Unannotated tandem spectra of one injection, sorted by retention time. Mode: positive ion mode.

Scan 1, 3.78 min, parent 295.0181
strong (>30%): 133.0285 178.0258 193.0491
medium (5-30%): 105.0329 122.0360 137.0605 150.0312 165.0530 179.0333 194.0523
weak (<5%): 101.9728 106.0376 117.0325 128.0410 129.0293 134.0322 138.0584 141.9646 149.0569 153.8321 161.0228 177.0230 177.9909 209.0357

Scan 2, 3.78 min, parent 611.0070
strong (>30%): 317.0999
medium (5-30%): 139.0346 190.9452 193.9214 194.0517 219.0546 258.8526 280.9616 296.1916 300.1542 303.0784 315.1608 317.1461 318.0964 319.1020 319.1447 319.7245 319.8918 320.8572 321.3458 331.9678 332.0694 349.1821 361.0028 396.8333 430.9889 441.0461 457.0382 468.8399 480.8619 492.2145 492.4088 519.0057 609.3539
weak (<5%): 264.1178 507.0641

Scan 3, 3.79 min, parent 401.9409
strong (>30%): 95.0852 130.9991 146.9375 172.9528 175.0926 191.1157 192.0413 217.0883 218.0953 219.0281 248.9646 249.0180 252.9721 266.9491 267.9744 270.0080 315.0548 317.0822 328.9612
medium (5-30%): 180.9879 250.3011 261.0925 388.9081 399.1680

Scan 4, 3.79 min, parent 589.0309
strong (>30%): 107.9655 155.0713 169.0877 176.0736 193.0632 193.8521 292.2384 294.1298 295.1203 296.1231 296.7948 300.1162 309.1548 319.0949 334.8206 338.8972 343.9981 346.8056 391.6722 401.0431 417.9416 428.8554 454.8411 465.6864 529.6470
medium (5-30%): 227.0622 269.9950 350.8574 461.1150 495.7910 495.9926

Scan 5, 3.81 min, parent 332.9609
strong (>30%): 110.9764 144.8245 183.9559 238.0791 252.9624 286.9411 331.2147
medium (5-30%): 289.1503

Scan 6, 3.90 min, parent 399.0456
strong (>30%): 131.0742 166.9154 196.8786 217.1026 217.1526 218.0922 233.0784 260.1417 276.9458 306.9049
medium (5-30%): 136.0213 160.0651 175.9203 219.8829 230.9502 235.1065 236.1054 239.0843 261.1373 288.1256 304.0941 319.0341 331.2173 371.0777 397.3247

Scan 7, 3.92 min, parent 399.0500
strong (>30%): 108.0438 137.9663 160.0741 179.8942 189.1040 217.0989 235.1130 260.1396 261.8162 341.2346 347.1202 397.2293
medium (5-30%): 189.0246 189.0602 189.2436 243.1388 258.9259 259.9806 261.2112 282.8961 285.9169 285.9405
weak (<5%): 299.0083

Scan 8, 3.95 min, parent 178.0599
strong (>30%): 97.9928 118.0680 133.9839 141.9716 152.0646

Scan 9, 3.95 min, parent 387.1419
strong (>30%): 119.0844 179.1209 205.1296 230.8988
medium (5-30%): 138.9922 178.1241 199.0853 295.1680 313.1848 324.2311
weak (<5%): 321.7809

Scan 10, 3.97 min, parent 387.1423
strong (>30%): 205.1299
medium (5-30%): 138.9924 148.0712 149.0197 159.0672 178.1220 179.1158 181.8887 184.8858 191.1099 196.1339 196.1729 205.1747 206.1298 212.9587 220.0956 228.8983 239.0538 271.1932 283.9889 312.0627 318.8923 329.1165 345.6686 367.0977
weak (<5%): 123.8664 179.9025 185.9753 207.2582 346.0092 372.1984

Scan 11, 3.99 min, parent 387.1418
strong (>30%): 178.1202 205.1302
medium (5-30%): 101.9830 110.9911 134.9141 140.0762 173.0758 175.9152 192.1158 194.9399 206.1309 223.0939 246.8087 288.9271 310.9386

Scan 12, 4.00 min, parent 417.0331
strong (>30%): 217.0970 260.1379
medium (5-30%): 146.0583 156.0817 160.0747 161.0788 172.0763 174.0903 188.0654 189.1050 218.0974 235.1069 261.1417
weak (<5%): 109.8805 110.0078 127.8429 130.8670 133.0563 135.1223 138.1513 145.8611 148.1003 156.0568 157.8996 158.0608 158.9342 174.0591 186.0649 188.0708 191.1191 191.8125 191.9613 213.8979 221.9894 262.1382 262.1489

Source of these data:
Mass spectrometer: maXis
Material: natural product library compound MLS001075745
Method: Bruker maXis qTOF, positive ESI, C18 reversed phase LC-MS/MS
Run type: standard
Title: NIH Natural Products Library
